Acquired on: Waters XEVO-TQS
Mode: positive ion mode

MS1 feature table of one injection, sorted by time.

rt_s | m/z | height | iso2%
313 | 359.526 | 3.0e6 | -
313 | 163.331 | 2.8e6 | -
315 | 236.139 | 1.6e7 | -
315 | 236.075 | 1.5e7 | -
315 | 235.883 | 1.2e7 | -
315 | 236.331 | 1.2e7 | -
315 | 236.203 | 1.2e7 | -
315 | 236.523 | 6.6e6 | -
315 | 170.759 | 4.6e6 | -
315 | 214.304 | 3.0e6 | -
315 | 178.892 | 2.5e6 | -
317 | 68.680 | 5.3e6 | -
317 | 129.199 | 4.0e6 | -
317 | 295.049 | 3.4e6 | -
317 | 295.305 | 3.3e6 | -
317 | 146.105 | 3.3e6 | -
319 | 179.917 | 5.8e6 | -
319 | 180.301 | 4.1e6 | -
319 | 193.620 | 3.4e6 | -
319 | 194.517 | 3.1e6 | -
321 | 235.499 | 5.8e6 | -
321 | 233.514 | 4.6e6 | -
321 | 177.547 | 4.6e6 | -
321 | 239.149 | 4.0e6 | -
321 | 149.755 | 3.7e6 | -
321 | 234.282 | 3.4e6 | -
321 | 280.450 | 3.3e6 | -
321 | 222.436 | 3.2e6 | -
323 | 69.128 | 5.7e6 | -
323 | 222.244 | 4.9e6 | -
323 | 253.428 | 4.2e6 | -
325 | 146.489 | 1.7e7 | -
325 | 253.236 | 5.9e6 | -
325 | 253.172 | 4.7e6 | -
325 | 129.135 | 4.6e6 | -
325 | 194.965 | 4.4e6 | -
325 | 252.916 | 4.1e6 | -
327 | 293.128 | 1.2e7 | -
327 | 293.000 | 1.1e7 | -
327 | 293.192 | 1.1e7 | -
